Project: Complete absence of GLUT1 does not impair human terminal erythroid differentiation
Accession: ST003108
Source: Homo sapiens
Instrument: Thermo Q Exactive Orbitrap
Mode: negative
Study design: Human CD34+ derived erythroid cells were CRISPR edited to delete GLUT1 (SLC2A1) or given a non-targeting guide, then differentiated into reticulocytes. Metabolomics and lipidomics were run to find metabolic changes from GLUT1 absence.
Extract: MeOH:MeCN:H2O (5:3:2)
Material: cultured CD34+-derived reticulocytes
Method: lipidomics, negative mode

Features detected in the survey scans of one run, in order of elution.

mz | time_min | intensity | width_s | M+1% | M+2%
787.675 | 3.98 | 2.4e4 | 15 | - | -
745.781 | 3.98 | 2.4e4 | 4 | - | -
325.311 | 3.98 | 1.8e4 | 6 | - | -
297.135 | 3.98 | 1.8e4 | 14 | - | -
298.247 | 3.98 | 1.8e4 | 8 | - | -
183.138 | 3.98 | 1.6e4 | 6 | - | -
536.407 | 3.99 | 1.6e4 | 3 | - | -
299.044 | 4.00 | 1.8e4 | 9 | - | -
198.077 | 4.00 | 1.7e4 | 3 | - | -
381.374 | 4.00 | 1.6e4 | 3 | - | -
691.520 | 4.00 | 1.6e4 | 4 | - | -
375.294 | 4.00 | 1.5e4 | 3 | - | -
761.392 | 4.01 | 2.1e4 | 13 | - | -
759.796 | 4.01 | 2.1e4 | 5 | - | -
403.000 | 4.01 | 1.8e4 | 4 | - | -
594.123 | 4.01 | 1.4e4 | 3 | - | -
343.192 | 4.02 | 2.5e4 | 59 | - | -
221.067 | 4.02 | 2.3e4 | 47 | - | -
270.216 | 4.02 | 1.5e4 | 7 | - | -
447.135 | 4.03 | 3.9e4 | 65 | - | -
277.145 | 4.03 | 2.0e4 | 48 | - | -
198.113 | 4.03 | 1.7e4 | 4 | - | -
375.167 | 4.03 | 1.7e4 | 13 | - | -
310.004 | 4.03 | 1.7e4 | 5 | - | -
859.708 | 4.03 | 2.5e4 | 22 | - | -
271.156 | 4.03 | 1.9e4 | 10 | - | -
423.385 | 4.03 | 1.8e4 | 5 | - | -
362.287 | 4.03 | 1.6e4 | 9 | - | -
876.147 | 4.03 | 1.6e4 | 8 | - | -
213.963 | 4.03 | 1.6e4 | 4 | - | -
302.148 | 4.03 | 1.5e4 | 5 | - | -
299.223 | 4.03 | 1.5e4 | 4 | - | -
401.182 | 4.04 | 1.8e4 | 16 | - | -
481.302 | 4.04 | 1.7e4 | 4 | - | -
253.145 | 4.04 | 1.7e4 | 6 | - | -
145.864 | 4.05 | 3.5e4 | 26 | - | -
438.108 | 4.05 | 2.1e4 | 35 | - | -
266.152 | 4.05 | 1.9e4 | 28 | - | -
431.194 | 4.05 | 1.5e4 | 4 | - | -
512.362 | 4.05 | 2.6e4 | 49 | - | -
167.070 | 4.05 | 1.9e4 | 5 | - | -
165.066 | 4.05 | 1.8e4 | 10 | - | -
299.114 | 4.05 | 1.6e4 | 9 | - | -
297.153 | 4.06 | 5.8e4 | 68 | - | -
346.075 | 4.06 | 4.9e4 | 55 | - | -
860.711 | 4.07 | 2.0e4 | 5 | - | -
453.396 | 4.07 | 1.7e4 | 3 | - | -
311.150 | 4.07 | 1.6e4 | 4 | - | -
267.124 | 4.07 | 1.5e4 | 6 | - | -
195.139 | 4.07 | 1.4e4 | 3 | - | -
347.036 | 4.07 | 1.7e4 | 5 | - | -
299.044 | 4.07 | 1.6e4 | 4 | - | -
787.829 | 4.07 | 1.6e4 | 4 | - | -
455.203 | 4.09 | 2.8e4 | 59 | - | -
340.203 | 4.09 | 2.1e4 | 42 | - | -
240.058 | 4.09 | 1.9e4 | 12 | - | -
355.286 | 4.09 | 1.6e4 | 11 | - | -
288.031 | 4.09 | 1.5e5 | 90 | - | -
155.865 | 4.09 | 5.4e4 | 44 | - | -
150.889 | 4.09 | 2.8e4 | 17 | - | -
411.348 | 4.09 | 2.2e4 | 52 | - | -
475.383 | 4.09 | 2.2e4 | 7 | - | -
148.076 | 4.09 | 2.0e4 | 11 | - | -
255.160 | 4.09 | 1.7e4 | 2 | - | -
213.963 | 4.09 | 1.7e4 | 15 | - | -
190.985 | 4.09 | 1.6e4 | 5 | - | -
567.006 | 4.09 | 1.6e4 | 3 | - | -
523.379 | 4.09 | 1.4e4 | 3 | - | -
403.000 | 4.10 | 2.1e4 | 4 | - | -
425.364 | 4.10 | 1.6e4 | 9 | - | -
311.223 | 4.10 | 1.5e4 | 10 | - | -
145.864 | 4.11 | 3.6e4 | 5 | - | -
298.247 | 4.11 | 1.8e4 | 3 | - | -
165.066 | 4.11 | 1.6e4 | 3 | - | -
217.119 | 4.12 | 1.6e4 | 8 | - | -
198.113 | 4.12 | 1.5e4 | 5 | - | -
327.181 | 4.12 | 2.2e4 | 57 | - | -
445.209 | 4.12 | 1.6e4 | 3 | - | -
594.123 | 4.12 | 1.5e4 | 3 | - | -
325.185 | 4.13 | 1.7e5 | 70 | - | -
519.297 | 4.13 | 4.1e4 | 73 | - | -
876.147 | 4.13 | 2.1e4 | 3 | - | -
127.872 | 4.13 | 2.1e4 | 28 | - | -
561.153 | 4.13 | 1.7e4 | 4 | - | -
459.224 | 4.13 | 1.5e4 | 10 | - | -
141.091 | 4.13 | 1.5e4 | 5 | - | -
423.385 | 4.14 | 1.8e4 | 4 | - | -
471.261 | 4.14 | 1.8e4 | 4 | - | -
241.056 | 4.14 | 1.5e4 | 3 | - | -
297.280 | 4.15 | 2.0e4 | 54 | - | -
291.161 | 4.15 | 1.6e4 | 10 | - | -
407.266 | 4.15 | 5.2e4 | 74 | - | -
371.097 | 4.15 | 3.9e4 | 58 | - | -
135.894 | 4.15 | 3.0e4 | 65 | - | -
183.138 | 4.16 | 1.9e4 | 36 | - | -
355.177 | 4.16 | 1.8e4 | 9 | - | -
183.930 | 4.16 | 1.7e4 | 5 | - | -
343.213 | 4.16 | 1.7e4 | 4 | - | -
198.077 | 4.17 | 2.1e4 | 7 | - | -
151.050 | 4.17 | 1.5e4 | 3 | - | -
153.868 | 4.17 | 7.5e4 | 48 | - | -
155.082 | 4.17 | 1.7e4 | 4 | - | -
158.081 | 4.18 | 2.2e4 | 19 | - | -
212.129 | 4.18 | 1.9e4 | 7 | - | -
443.243 | 4.19 | 4.3e4 | 47 | - | -
259.082 | 4.19 | 1.8e4 | 6 | - | -
468.289 | 4.19 | 1.7e4 | 5 | - | -
691.566 | 4.19 | 1.7e4 | 6 | - | -
172.142 | 4.19 | 1.6e4 | 5 | - | -
227.023 | 4.19 | 3.0e4 | 49 | - | -
235.134 | 4.19 | 1.9e4 | 6 | - | -
615.171 | 4.19 | 1.4e4 | 3 | - | -
1159.171 | 4.20 | 2.8e4 | 54 | - | -
254.042 | 4.20 | 2.2e4 | 25 | - | -
481.302 | 4.20 | 1.9e4 | 9 | - | -
167.070 | 4.20 | 1.8e4 | 5 | - | -
299.044 | 4.20 | 1.8e4 | 13 | - | -
413.219 | 4.20 | 1.7e4 | 9 | - | -
245.984 | 4.20 | 1.7e4 | 10 | - | -
523.378 | 4.20 | 1.6e4 | 4 | - | -
421.187 | 4.21 | 2.1e4 | 37 | - | -
413.086 | 4.21 | 1.9e4 | 13 | - | -
289.032 | 4.21 | 1.8e4 | 48 | - | -
126.055 | 4.21 | 1.7e4 | 7 | - | -
161.099 | 4.21 | 1.7e4 | 12 | - | -
154.050 | 4.21 | 1.6e4 | 10 | - | -
333.156 | 4.21 | 1.5e4 | 5 | - | -
270.216 | 4.21 | 1.5e4 | 5 | - | -
215.902 | 4.21 | 1.3e4 | 3 | - | -
440.105 | 4.22 | 2.4e4 | 51 | - | -
465.127 | 4.22 | 2.0e4 | 31 | - | -
225.186 | 4.22 | 1.9e4 | 5 | - | -
145.864 | 4.22 | 3.7e4 | 9 | - | -
347.036 | 4.22 | 2.2e4 | 16 | - | -
375.294 | 4.22 | 1.7e4 | 9 | - | -
250.048 | 4.23 | 1.4e5 | 57 | - | -
181.053 | 4.23 | 3.9e4 | 68 | - | -
348.072 | 4.23 | 1.8e4 | 7 | - | -
431.194 | 4.23 | 1.7e4 | 3 | - | -
561.153 | 4.23 | 1.6e4 | 3 | - | -
1157.170 | 4.24 | 2.6e4 | 56 | - | -
211.097 | 4.24 | 2.2e4 | 42 | - | -
317.059 | 4.24 | 2.2e4 | 32 | - | -
131.070 | 4.24 | 1.6e4 | 6 | - | -
355.177 | 4.24 | 1.6e4 | 4 | - | -
393.148 | 4.24 | 2.6e4 | 41 | - | -
373.315 | 4.24 | 2.1e4 | 38 | - | -
341.161 | 4.24 | 1.5e4 | 4 | - | -
510.365 | 4.25 | 6.3e4 | 51 | - | -
467.287 | 4.25 | 5.1e4 | 74 | - | -
319.056 | 4.25 | 2.6e4 | 51 | - | -
299.114 | 4.25 | 2.0e4 | 12 | - | -
744.140 | 4.25 | 1.5e4 | 2 | - | -
353.200 | 4.25 | 1.5e4 | 7 | - | -
313.130 | 4.26 | 2.3e4 | 44 | - | -
549.424 | 4.26 | 1.9e4 | 5 | - | -
399.203 | 4.26 | 1.6e4 | 4 | - | -
841.580 | 4.26 | 1.6e4 | 6 | - | -
168.831 | 4.26 | 4.7e4 | 49 | - | -
739.512 | 4.26 | 1.7e4 | 5 | - | -
383.281 | 4.26 | 1.7e4 | 14 | - | -
135.920 | 4.26 | 1.7e4 | 7 | - | -
311.150 | 4.26 | 1.6e4 | 9 | - | -
413.155 | 4.27 | 1.5e5 | 59 | - | -
257.176 | 4.27 | 2.7e4 | 62 | - | -
534.355 | 4.27 | 2.3e4 | 51 | - | -
330.292 | 4.27 | 2.3e4 | 32 | - | -
255.088 | 4.27 | 2.2e4 | 57 | - | -
691.520 | 4.27 | 1.9e4 | 17 | - | -
258.901 | 4.27 | 1.9e4 | 10 | - | -
773.634 | 4.27 | 1.7e4 | 3 | - | -
876.147 | 4.27 | 1.7e4 | 6 | - | -
453.205 | 4.28 | 8.1e4 | 61 | - | -
365.265 | 4.28 | 7.4e4 | 55 | - | -
128.998 | 4.28 | 3.7e4 | 35 | - | -
145.864 | 4.28 | 3.6e4 | 6 | - | -
418.196 | 4.28 | 3.3e4 | 69 | - | -
445.243 | 4.28 | 2.7e4 | 50 | - | -
327.254 | 4.28 | 2.7e4 | 55 | - | -
341.174 | 4.28 | 2.5e4 | 43 | - | -
200.858 | 4.28 | 2.5e4 | 42 | - | -
195.851 | 4.28 | 2.3e4 | 20 | - | -
594.123 | 4.28 | 1.5e4 | 7 | - | -
166.834 | 4.29 | 1.2e5 | 50 | - | -
357.156 | 4.29 | 2.0e4 | 40 | - | -
691.566 | 4.29 | 1.8e4 | 8 | - | -
209.938 | 4.29 | 1.6e4 | 16 | - | -
1098.203 | 4.29 | 1.5e4 | 4 | - | -
173.830 | 4.29 | 1.3e4 | 2 | - | -
171.888 | 4.29 | 9.8e4 | 51 | - | -
511.359 | 4.29 | 7.1e4 | 50 | - | -
326.188 | 4.29 | 3.5e4 | 68 | - | -
158.014 | 4.29 | 3.1e4 | 57 | - | -
431.229 | 4.29 | 2.7e4 | 62 | - | -
470.262 | 4.29 | 2.7e4 | 69 | - | -
366.221 | 4.29 | 2.4e4 | 55 | - | -
481.302 | 4.29 | 1.9e4 | 8 | - | -
170.910 | 4.29 | 1.8e4 | 4 | - | -
141.091 | 4.29 | 1.5e4 | 3 | - | -
239.077 | 4.30 | 1.1e5 | 79 | - | -
344.078 | 4.30 | 4.9e4 | 54 | - | -
187.884 | 4.30 | 4.6e4 | 54 | - | -
345.156 | 4.30 | 3.5e4 | 67 | - | -
146.866 | 4.30 | 2.6e4 | 49 | - | -
195.138 | 4.30 | 1.6e4 | 10 | - | -
794.548 | 4.30 | 1.5e4 | 4 | - | -
412.162 | 4.31 | 1.1e5 | 58 | - | -
156.017 | 4.31 | 9.0e4 | 58 | - | -
312.172 | 4.31 | 3.5e4 | 63 | - | -
331.140 | 4.31 | 3.5e4 | 69 | - | -
367.262 | 4.31 | 2.9e4 | 44 | - | -
130.995 | 4.31 | 2.4e4 | 30 | - | -
271.941 | 4.31 | 2.0e4 | 28 | - | -
287.187 | 4.31 | 1.6e4 | 6 | - | -
501.206 | 4.31 | 7.9e4 | 61 | 36 | 33
391.306 | 4.31 | 4.9e4 | 63 | - | -
205.090 | 4.31 | 3.3e4 | 65 | - | -
281.125 | 4.31 | 2.4e4 | 52 | - | -
375.294 | 4.31 | 2.0e4 | 3 | - | -
308.007 | 4.31 | 1.9e4 | 40 | - | -
299.223 | 4.31 | 1.8e4 | 28 | - | -
311.223 | 4.31 | 1.8e4 | 14 | - | -
347.171 | 4.31 | 1.6e4 | 4 | - | -
302.148 | 4.31 | 1.3e4 | 3 | - | -
167.833 | 4.32 | 1.4e5 | 56 | - | -
252.045 | 4.32 | 9.5e4 | 58 | - | -
206.974 | 4.32 | 4.8e4 | 49 | - | -
283.155 | 4.32 | 2.3e4 | 63 | - | -
310.004 | 4.32 | 2.1e4 | 36 | - | -
369.192 | 4.32 | 1.8e4 | 15 | - | -
167.071 | 4.32 | 1.6e4 | 4 | - | -
291.160 | 4.32 | 1.6e4 | 5 | - | -
168.989 | 4.33 | 3.3e4 | 77 | - | -
225.113 | 4.33 | 2.3e4 | 36 | - | -
423.385 | 4.33 | 1.9e4 | 12 | - | -
366.268 | 4.33 | 1.8e4 | 16 | - | -
317.197 | 4.33 | 1.6e4 | 11 | - | -
419.152 | 4.33 | 1.6e4 | 4 | - | -
227.973 | 4.33 | 1.5e4 | 4 | - | -
317.161 | 4.34 | 3.9e4 | 74 | - | -
165.058 | 4.34 | 3.5e4 | 67 | - | -
567.007 | 4.34 | 2.7e4 | 29 | - | -
587.340 | 4.34 | 2.3e4 | 29 | - | -
253.145 | 4.34 | 1.9e4 | 34 | - | -
615.298 | 4.34 | 1.8e4 | 3 | - | -
453.395 | 4.34 | 1.8e4 | 19 | - | -
241.973 | 4.34 | 1.5e4 | 13 | - | -
329.161 | 4.35 | 4.6e4 | 80 | - | -
239.129 | 4.35 | 2.9e4 | 64 | - | -
271.155 | 4.35 | 2.2e4 | 35 | - | -
225.149 | 4.35 | 2.1e4 | 16 | - | -
179.955 | 4.35 | 1.8e4 | 8 | - | -
569.330 | 4.35 | 1.7e4 | 5 | - | -
161.099 | 4.35 | 1.4e4 | 2 | - | -
187.061 | 4.35 | 3.3e4 | 76 | - | -
606.449 | 4.35 | 1.6e4 | 6 | - | -
399.239 | 4.36 | 1.5e4 | 4 | - | -
357.229 | 4.36 | 1.4e4 | 5 | - | -
438.177 | 4.37 | 5.5e4 | 64 | - | -
425.185 | 4.37 | 3.8e4 | 53 | - | -
209.085 | 4.37 | 3.4e4 | 69 | - | -
415.234 | 4.37 | 2.4e4 | 58 | - | -
327.145 | 4.37 | 2.4e4 | 58 | - | -
341.270 | 4.37 | 2.0e4 | 31 | - | -
471.261 | 4.37 | 1.6e4 | 9 | - | -
561.153 | 4.37 | 1.4e4 | 4 | - | -
417.192 | 4.38 | 1.3e5 | 75 | - | -
414.159 | 4.38 | 3.6e4 | 62 | - | -
359.172 | 4.38 | 3.0e4 | 69 | - | -
876.146 | 4.38 | 1.7e4 | 7 | - | -
393.945 | 4.38 | 1.7e4 | 14 | - | -
375.294 | 4.38 | 1.7e4 | 7 | - | -
383.317 | 4.38 | 1.6e4 | 6 | - | -
523.379 | 4.38 | 1.5e4 | 5 | - | -
265.947 | 4.38 | 5.9e4 | 59 | - | -
293.180 | 4.38 | 3.8e4 | 66 | - | -
243.160 | 4.38 | 3.6e4 | 72 | - | -
197.081 | 4.38 | 2.1e4 | 33 | - | -
270.216 | 4.38 | 1.8e4 | 7 | - | -
968.195 | 4.38 | 1.7e4 | 23 | - | -
650.140 | 4.39 | 2.4e4 | 40 | - | -
341.197 | 4.39 | 2.2e4 | 58 | - | -
359.208 | 4.39 | 1.6e4 | 11 | - | -
263.950 | 4.40 | 1.5e5 | 63 | - | -
166.993 | 4.40 | 7.2e4 | 81 | - | -
227.108 | 4.40 | 4.8e4 | 71 | - | -
267.124 | 4.40 | 1.9e4 | 23 | - | -
773.635 | 4.40 | 1.7e4 | 12 | - | -
437.208 | 4.40 | 5.7e4 | 70 | - | -
239.096 | 4.40 | 4.6e4 | 59 | - | -
285.271 | 4.40 | 2.6e4 | 70 | - | -
325.311 | 4.40 | 2.0e4 | 8 | - | -
289.992 | 4.40 | 1.9e4 | 19 | - | -
227.990 | 4.40 | 1.5e4 | 8 | - | -
821.567 | 4.40 | 1.4e4 | 3 | - | -
429.124 | 4.41 | 2.3e4 | 41 | - | -
179.074 | 4.41 | 2.1e4 | 50 | - | -
302.148 | 4.41 | 1.8e4 | 3 | - | -
433.209 | 4.41 | 1.6e4 | 5 | - | -
283.229 | 4.42 | 2.0e4 | 33 | - | -
299.044 | 4.42 | 1.6e4 | 15 | - | -
229.181 | 4.42 | 1.4e4 | 4 | - | -
207.139 | 4.43 | 3.3e4 | 73 | - | -
343.213 | 4.43 | 2.0e4 | 28 | - | -
186.113 | 4.43 | 1.4e4 | 3 | - | -
288.995 | 4.43 | 7.2e4 | 88 | - | -
701.334 | 4.43 | 3.1e4 | 63 | - | -
371.208 | 4.43 | 2.2e4 | 52 | - | -
487.255 | 4.43 | 1.7e4 | 4 | - | -
306.135 | 4.43 | 1.7e4 | 8 | - | -
453.169 | 4.44 | 7.9e4 | 71 | - | -
343.177 | 4.44 | 2.1e4 | 41 | - | -
303.145 | 4.44 | 1.8e4 | 24 | - | -
537.383 | 4.44 | 1.7e4 | 13 | - | -
285.098 | 4.44 | 1.6e4 | 31 | - | -
201.149 | 4.44 | 1.4e4 | 5 | - | -
387.167 | 4.45 | 2.1e4 | 43 | - | -
594.123 | 4.45 | 1.7e4 | 4 | - | -
337.237 | 4.45 | 1.5e4 | 23 | - | -
137.027 | 4.45 | 4.3e4 | 70 | - | -
567.297 | 4.45 | 3.6e4 | 68 | - | -
371.172 | 4.45 | 3.2e4 | 54 | - | -
431.193 | 4.45 | 2.1e4 | 23 | - | -
269.140 | 4.45 | 2.0e4 | 45 | - | -
235.134 | 4.45 | 1.9e4 | 16 | - | -
195.138 | 4.45 | 1.8e4 | 19 | - | -
348.072 | 4.45 | 1.4e4 | 4 | - | -
285.207 | 4.46 | 3.3e4 | 71 | - | -
403.000 | 4.46 | 3.3e4 | 35 | - | -
373.187 | 4.46 | 3.3e4 | 75 | - | -
301.130 | 4.46 | 2.8e4 | 64 | - | -
455.166 | 4.46 | 2.8e4 | 61 | - | -
343.140 | 4.46 | 2.4e4 | 57 | - | -
761.391 | 4.46 | 2.2e4 | 32 | - | -
194.877 | 4.46 | 1.6e4 | 10 | - | -
265.148 | 4.47 | 1.2e5 | 70 | - | -
283.192 | 4.47 | 2.7e4 | 62 | - | -
333.156 | 4.47 | 1.9e4 | 20 | - | -
347.172 | 4.47 | 1.7e4 | 9 | - | -
229.072 | 4.47 | 1.5e4 | 10 | - | -
485.004 | 4.48 | 3.2e4 | 32 | - | -
287.150 | 4.48 | 2.7e4 | 50 | - | -
719.344 | 4.48 | 2.7e4 | 56 | - | -
320.997 | 4.48 | 2.3e4 | 30 | - | -
397.333 | 4.48 | 2.2e4 | 33 | - | -
269.176 | 4.48 | 2.1e4 | 51 | - | -
459.224 | 4.48 | 1.8e4 | 29 | - | -
162.939 | 4.48 | 3.4e4 | 67 | - | -
193.086 | 4.48 | 1.7e4 | 5 | - | -
471.261 | 4.48 | 1.6e4 | 11 | - | -
327.218 | 4.48 | 1.6e4 | 12 | - | -
170.910 | 4.48 | 1.6e4 | 12 | - | -
128.034 | 4.48 | 1.5e4 | 4 | - | -
313.166 | 4.49 | 3.7e4 | 69 | - | -
285.135 | 4.49 | 2.9e4 | 63 | - | -
241.144 | 4.49 | 2.8e4 | 73 | - | -
301.166 | 4.49 | 2.5e4 | 65 | - | -
481.303 | 4.49 | 1.7e4 | 4 | - | -
267.160 | 4.49 | 1.6e4 | 4 | - | -
381.338 | 4.50 | 2.3e4 | 57 | - | -
264.950 | 4.50 | 1.8e4 | 20 | - | -
695.300 | 4.50 | 1.8e4 | 36 | - | -
399.239 | 4.50 | 1.4e4 | 6 | - | -
301.145 | 4.51 | 7.7e4 | 73 | - | -
454.208 | 4.51 | 2.6e4 | 54 | - | -
237.091 | 4.51 | 1.8e4 | 8 | - | -
1028.160 | 4.51 | 1.5e4 | 6 | - | -
477.214 | 4.52 | 6.9e4 | 75 | - | -
415.198 | 4.52 | 2.3e4 | 52 | - | -
269.103 | 4.52 | 1.9e4 | 9 | - | -
381.374 | 4.52 | 1.8e4 | 11 | - | -
254.042 | 4.52 | 1.8e4 | 15 | - | -
534.135 | 4.52 | 1.5e4 | 7 | - | -
369.301 | 4.53 | 2.7e4 | 64 | - | -
197.930 | 4.53 | 1.7e4 | 6 | - | -
168.102 | 4.53 | 1.7e4 | 5 | - | -
383.317 | 4.53 | 1.6e4 | 5 | - | -
429.213 | 4.53 | 2.3e4 | 60 | - | -
385.187 | 4.53 | 2.1e4 | 60 | - | -
399.203 | 4.53 | 1.6e4 | 6 | - | -
287.187 | 4.53 | 1.6e4 | 12 | - | -
169.050 | 4.53 | 1.5e4 | 8 | - | -
223.145 | 4.53 | 1.5e4 | 4 | - | -
330.292 | 4.53 | 1.3e4 | 3 | - | -
339.200 | 4.54 | 9.4e4 | 68 | - | -
227.092 | 4.54 | 3.1e4 | 69 | - | -
339.291 | 4.54 | 2.7e4 | 64 | - | -
243.087 | 4.54 | 2.4e4 | 55 | - | -
153.091 | 4.54 | 2.1e4 | 53 | - | -
479.256 | 4.54 | 2.0e4 | 58 | - | -
478.216 | 4.54 | 2.0e4 | 29 | - | -
298.247 | 4.54 | 2.0e4 | 25 | - | -
398.116 | 4.54 | 1.9e4 | 12 | - | -
490.253 | 4.54 | 1.7e4 | 14 | - | -
389.218 | 4.54 | 1.5e4 | 4 | - | -
1160.168 | 4.54 | 1.5e4 | 8 | - | -
257.103 | 4.55 | 4.2e4 | 73 | - | -
527.256 | 4.55 | 2.9e4 | 61 | - | -
373.094 | 4.55 | 2.8e4 | 56 | - | -
362.045 | 4.55 | 2.3e4 | 22 | - | -
